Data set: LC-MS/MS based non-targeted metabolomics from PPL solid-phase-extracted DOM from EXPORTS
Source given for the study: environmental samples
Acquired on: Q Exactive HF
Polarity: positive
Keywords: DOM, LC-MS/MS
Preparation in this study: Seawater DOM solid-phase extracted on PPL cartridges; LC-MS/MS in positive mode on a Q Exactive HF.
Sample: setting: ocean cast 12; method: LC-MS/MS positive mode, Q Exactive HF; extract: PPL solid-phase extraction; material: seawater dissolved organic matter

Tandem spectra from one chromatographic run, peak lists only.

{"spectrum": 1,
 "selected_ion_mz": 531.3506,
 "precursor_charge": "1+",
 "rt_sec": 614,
 "mass": [531.348,220.207,190.063,74.097,59.038,57.070],
 "relInt": [100.0,14.8,3.9,13.9,5.1,5.7]}

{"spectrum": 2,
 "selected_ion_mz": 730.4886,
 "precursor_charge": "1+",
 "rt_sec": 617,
 "mass": [403.286,401.295,384.199,303.333,292.228,216.971,191.174,185.159,183.162,161.108,147.185,84.033,74.097],
 "relInt": [2.9,3.9,2.4,4.2,3.7,13.3,2.3,21.9,98.1,2.1,12.5,2.1,100.0]}

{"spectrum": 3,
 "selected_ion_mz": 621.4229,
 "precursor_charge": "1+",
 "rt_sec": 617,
 "mass": [621.415,515.768,303.323,287.139,185.159,183.162,147.185,88.934,74.097,58.967],
 "relInt": [4.0,1.8,3.7,1.7,13.3,44.5,8.6,1.7,100.0,1.8]}

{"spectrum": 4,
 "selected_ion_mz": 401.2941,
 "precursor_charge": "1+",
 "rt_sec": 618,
 "mass": [394.056,343.131,341.207,328.000,303.332,183.162,147.186,80.948,74.097,57.071],
 "relInt": [2.1,9.1,3.0,2.4,4.1,11.6,3.4,3.1,100.0,2.8]}

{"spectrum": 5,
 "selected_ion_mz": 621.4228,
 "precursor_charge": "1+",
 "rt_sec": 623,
 "mass": [621.418,399.189,303.345,303.311,185.160,185.028,183.162,177.032,147.186,141.137,134.933,96.128,94.897,74.097,57.071],
 "relInt": [3.3,2.0,1.8,1.8,11.5,1.8,50.8,1.7,7.4,1.9,1.8,2.0,1.6,100.0,1.8]}

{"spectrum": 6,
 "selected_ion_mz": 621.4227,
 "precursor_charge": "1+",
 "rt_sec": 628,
 "mass": [303.324,217.125,217.100,185.159,184.164,183.162,147.185,113.148,101.909,74.097,57.071],
 "relInt": [2.8,3.0,8.1,15.1,2.0,59.4,9.7,1.6,1.3,100.0,1.4]}

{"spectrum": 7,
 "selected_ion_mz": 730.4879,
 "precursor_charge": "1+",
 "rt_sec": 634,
 "mass": [650.466,403.291,401.293,303.346,303.312,294.225,292.228,216.885,185.160,183.162,147.185,74.097,57.071],
 "relInt": [1.0,2.4,1.3,1.3,1.7,2.3,3.8,7.5,17.5,84.8,13.3,100.0,1.2]}

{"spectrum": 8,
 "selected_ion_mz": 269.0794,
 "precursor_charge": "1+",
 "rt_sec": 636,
 "mass": [269.079,227.143,216.905,201.127,187.111,142.939,121.101,109.101,107.086,97.101,95.086,93.070,83.086,82.945,81.070,80.948,71.086,69.071,67.054,57.071,55.055],
 "relInt": [45.2,1.7,7.6,1.2,1.8,100.0,2.1,1.6,2.1,2.1,2.3,1.0,3.2,1.3,3.1,2.4,1.9,3.3,1.6,1.4,2.4]}

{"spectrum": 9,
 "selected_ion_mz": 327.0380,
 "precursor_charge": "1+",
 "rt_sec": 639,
 "mass": [310.107,303.321,269.113,269.079,269.054,269.045,218.153,218.129,142.939,133.087,116.146,95.017,89.060,82.945,80.948,77.006,52.955],
 "relInt": [5.5,1.7,2.4,83.0,1.4,1.9,2.6,3.8,35.8,2.2,1.3,6.1,5.9,1.8,100.0,3.5,1.2]}

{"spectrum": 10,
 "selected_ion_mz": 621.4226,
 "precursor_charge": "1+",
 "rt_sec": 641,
 "mass": [303.320,302.756,185.158,183.162,147.186,74.097,57.071],
 "relInt": [1.8,2.1,11.2,50.4,9.4,100.0,2.3]}

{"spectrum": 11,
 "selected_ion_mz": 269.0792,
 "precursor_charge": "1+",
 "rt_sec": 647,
 "mass": [269.079,211.112,183.964,142.939,136.865,109.102],
 "relInt": [45.3,5.2,4.0,100.0,3.5,4.1]}

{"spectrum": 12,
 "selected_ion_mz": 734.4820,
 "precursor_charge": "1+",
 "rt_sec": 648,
 "mass": [303.331,294.224,217.767,207.939,185.159,184.166,183.162,147.186,75.100,74.097],
 "relInt": [2.2,5.3,8.4,1.6,45.7,2.2,52.5,14.2,1.8,100.0]}

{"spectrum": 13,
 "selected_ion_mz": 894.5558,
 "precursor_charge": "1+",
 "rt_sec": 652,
 "mass": [538.099,405.778,405.288,403.292,401.294,326.154,303.336,294.226,292.228,248.019,218.146,185.159,184.165,183.162,171.909,147.186,104.902,97.048,74.097],
 "relInt": [1.7,1.6,4.1,24.2,18.7,1.7,2.0,4.7,7.4,1.5,7.0,30.4,2.6,100.0,1.4,14.9,1.3,1.7,83.7]}

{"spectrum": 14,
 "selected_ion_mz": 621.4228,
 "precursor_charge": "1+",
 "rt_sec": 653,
 "mass": [185.159,183.162,147.186,74.097],
 "relInt": [12.7,53.0,10.2,100.0]}

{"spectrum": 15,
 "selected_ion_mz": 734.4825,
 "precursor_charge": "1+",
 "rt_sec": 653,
 "mass": [405.289,403.290,303.334,296.225,294.224,292.227,217.032,217.007,186.163,185.159,184.165,183.162,147.186,75.100,74.097,57.071],
 "relInt": [1.7,1.8,2.2,1.2,3.0,1.2,2.2,3.8,1.4,51.8,2.1,50.9,13.5,2.7,100.0,1.3]}

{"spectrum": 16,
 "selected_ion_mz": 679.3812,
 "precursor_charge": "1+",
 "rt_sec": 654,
 "mass": [352.184,350.228,350.188,303.334,243.118,241.121,205.144,185.159,183.163,147.186,142.159,134.052,132.055,120.993,96.079,75.100,74.097,72.958,57.070],
 "relInt": [4.2,1.1,5.7,1.6,3.7,7.3,8.7,3.4,13.4,2.1,4.1,11.7,49.5,1.1,5.2,2.5,100.0,1.2,2.6]}

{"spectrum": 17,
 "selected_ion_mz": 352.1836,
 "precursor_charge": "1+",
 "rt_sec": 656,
 "mass": [343.668,323.670,134.052,132.055,120.035,96.079,87.100,74.097],
 "relInt": [3.9,3.8,23.7,42.4,3.8,19.5,4.0,100.0]}

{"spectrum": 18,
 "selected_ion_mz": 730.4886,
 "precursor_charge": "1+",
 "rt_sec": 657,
 "mass": [403.291,401.294,294.225,292.228,217.177,185.159,184.167,183.162,147.186,74.097,57.071],
 "relInt": [2.2,2.6,2.3,5.3,1.8,18.0,1.4,94.3,14.6,100.0,1.3]}

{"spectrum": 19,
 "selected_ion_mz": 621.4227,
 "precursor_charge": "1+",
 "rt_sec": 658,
 "mass": [185.159,183.162,147.186,74.097,57.071],
 "relInt": [12.5,49.9,9.4,100.0,1.2]}

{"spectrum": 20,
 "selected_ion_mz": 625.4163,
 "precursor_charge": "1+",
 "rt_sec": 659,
 "mass": [342.694,337.666,303.335,252.275,186.163,185.159,184.166,183.162,171.014,147.186,75.100,74.097,57.071],
 "relInt": [1.1,1.1,3.1,1.0,1.4,32.8,2.0,24.9,2.2,9.8,3.0,100.0,1.3]}

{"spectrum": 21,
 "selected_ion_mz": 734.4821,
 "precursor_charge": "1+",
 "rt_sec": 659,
 "mass": [405.288,403.291,303.326,296.222,294.225,217.032,217.005,186.163,185.159,184.166,183.162,147.186,142.159,75.100,74.097,57.071],
 "relInt": [1.3,1.5,1.2,1.1,4.0,2.4,1.9,2.1,49.5,2.8,53.0,12.7,1.0,2.4,100.0,1.4]}

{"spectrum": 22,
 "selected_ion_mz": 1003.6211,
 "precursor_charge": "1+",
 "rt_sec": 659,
 "mass": [710.624,469.418,405.288,403.292,401.293,303.333,294.226,292.229,185.160,183.162,147.186,74.097],
 "relInt": [3.9,4.5,6.0,28.4,25.8,8.6,5.0,8.1,30.6,100.0,14.1,67.1]}

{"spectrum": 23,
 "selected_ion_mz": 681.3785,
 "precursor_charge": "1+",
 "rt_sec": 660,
 "mass": [624.051,363.855,354.182,352.183,243.116,241.120,207.141,205.145,185.159,183.162,147.185,134.052,132.055,96.079,75.100,74.097,66.087,57.070],
 "relInt": [1.7,1.5,2.1,5.6,7.2,6.1,3.2,8.2,5.2,9.9,2.9,25.4,48.5,3.8,3.3,100.0,1.7,3.2]}

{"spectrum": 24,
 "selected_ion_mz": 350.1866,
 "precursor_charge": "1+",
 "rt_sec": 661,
 "mass": [303.330,217.956,132.055,96.079,95.086,74.097,67.055],
 "relInt": [5.4,20.1,68.8,19.1,4.8,100.0,4.3]}

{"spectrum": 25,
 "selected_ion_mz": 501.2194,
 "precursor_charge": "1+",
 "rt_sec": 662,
 "mass": [303.321,75.100,74.097],
 "relInt": [3.8,2.1,100.0]}

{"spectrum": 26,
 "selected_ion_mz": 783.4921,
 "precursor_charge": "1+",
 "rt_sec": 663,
 "mass": [403.295,401.294,303.346,292.229,217.100,185.159,183.162,147.185,134.052,132.055,107.906,74.097,61.961,57.071],
 "relInt": [6.2,10.2,3.1,5.4,18.2,14.6,90.7,11.6,4.6,5.8,2.6,100.0,2.7,2.8]}

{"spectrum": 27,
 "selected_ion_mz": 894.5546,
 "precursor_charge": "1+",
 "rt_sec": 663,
 "mass": [405.288,403.291,401.294,326.008,303.347,294.224,292.228,208.772,185.159,184.165,183.162,147.186,104.917,75.100,74.097],
 "relInt": [4.3,20.7,14.7,1.2,1.7,5.7,5.1,1.3,34.0,3.6,100.0,15.6,1.1,1.6,83.8]}

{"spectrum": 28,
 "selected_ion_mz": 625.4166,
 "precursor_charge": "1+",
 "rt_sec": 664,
 "mass": [421.903,303.330,185.159,184.166,183.162,171.014,147.186,138.936,131.920,75.100,74.097,57.071],
 "relInt": [1.2,4.2,36.2,2.2,25.1,1.4,8.5,1.1,1.4,3.5,100.0,2.6]}

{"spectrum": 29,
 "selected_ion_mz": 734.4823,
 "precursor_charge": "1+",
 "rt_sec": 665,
 "mass": [405.292,403.292,303.333,296.223,294.227,292.230,186.163,185.159,184.165,183.162,147.186,142.159,75.100,74.097,57.071],
 "relInt": [1.1,1.5,1.5,1.2,4.1,1.2,1.5,45.1,4.2,50.2,13.1,4.1,2.5,100.0,2.0]}

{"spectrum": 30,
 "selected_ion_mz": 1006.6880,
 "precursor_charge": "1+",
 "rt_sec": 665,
 "mass": [537.222,460.366,459.362,404.742,403.290,386.272,303.326,249.943,209.756,185.159,183.162,74.097],
 "relInt": [1.7,2.1,17.9,2.0,2.1,11.5,2.8,1.6,1.6,2.2,5.9,100.0]}

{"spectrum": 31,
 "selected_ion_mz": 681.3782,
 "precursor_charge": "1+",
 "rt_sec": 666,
 "mass": [581.262,354.182,352.183,244.031,243.118,241.121,207.141,205.144,185.159,183.163,147.186,134.052,132.055,115.052,112.973,96.079,75.100,74.097,57.071],
 "relInt": [1.4,1.6,4.8,1.4,5.6,3.0,4.1,6.6,4.4,8.9,3.1,20.0,39.6,1.2,1.2,4.7,4.4,100.0,3.0]}

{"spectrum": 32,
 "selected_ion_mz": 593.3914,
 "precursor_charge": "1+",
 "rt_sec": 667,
 "mass": [310.311,303.320,218.998,185.160,183.163,177.207,159.132,158.073,147.185,113.947,91.058,74.097,57.071],
 "relInt": [6.0,3.6,8.9,12.6,42.6,2.9,3.2,3.1,6.8,3.0,4.4,100.0,3.1]}

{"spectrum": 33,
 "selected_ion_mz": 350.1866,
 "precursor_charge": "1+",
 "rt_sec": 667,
 "mass": [219.950,136.171,132.055,105.004,96.079,74.097,66.937],
 "relInt": [11.1,3.8,73.8,4.1,16.1,100.0,4.1]}

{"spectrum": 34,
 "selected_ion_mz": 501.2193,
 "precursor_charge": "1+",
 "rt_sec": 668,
 "mass": [201.108,74.097,67.030],
 "relInt": [4.6,100.0,4.2]}

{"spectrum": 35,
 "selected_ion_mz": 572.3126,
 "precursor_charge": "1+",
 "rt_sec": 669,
 "mass": [207.141,205.144,185.157,183.162,134.052,132.055,96.079,89.060,75.100,74.097,69.101],
 "relInt": [4.8,10.3,6.9,7.9,46.8,80.8,14.7,4.7,5.9,100.0,4.8]}

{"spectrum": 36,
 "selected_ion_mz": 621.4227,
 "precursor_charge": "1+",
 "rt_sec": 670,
 "mass": [303.322,185.159,183.162,147.186,74.097,57.071],
 "relInt": [1.1,13.1,51.8,10.3,100.0,1.5]}

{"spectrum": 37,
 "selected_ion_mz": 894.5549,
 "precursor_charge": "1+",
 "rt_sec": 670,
 "mass": [859.180,521.776,405.289,403.291,401.292,393.471,385.817,303.345,294.225,292.229,261.742,217.762,185.159,184.166,183.162,147.186,145.954,74.097],
 "relInt": [1.9,1.7,2.8,20.8,14.4,1.5,1.6,1.6,4.7,6.1,1.8,9.3,30.4,4.4,93.8,17.5,1.8,100.0]}

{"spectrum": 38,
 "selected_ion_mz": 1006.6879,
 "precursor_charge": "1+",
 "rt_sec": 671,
 "mass": [938.562,470.278,459.361,403.292,386.272,185.159,183.162,75.100,74.097],
 "relInt": [1.4,1.3,15.9,1.8,10.3,2.7,3.1,2.7,100.0]}

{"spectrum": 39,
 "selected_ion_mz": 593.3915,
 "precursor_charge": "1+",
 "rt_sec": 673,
 "mass": [315.283,310.310,303.334,271.928,243.298,218.905,185.159,183.163,149.087,147.186,74.097],
 "relInt": [3.4,5.7,4.0,4.4,3.9,8.3,12.2,46.5,3.7,10.6,100.0]}

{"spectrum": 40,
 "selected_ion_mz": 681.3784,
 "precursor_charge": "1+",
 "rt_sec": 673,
 "mass": [578.137,363.978,352.187,243.117,241.120,207.142,205.144,185.159,183.162,163.211,147.185,134.052,132.055,99.096,96.079,75.100,74.097,68.959,57.071],
 "relInt": [1.3,1.1,2.5,2.7,3.8,2.0,3.7,3.5,5.4,1.1,1.3,12.9,30.3,1.0,2.2,4.3,100.0,1.2,4.5]}
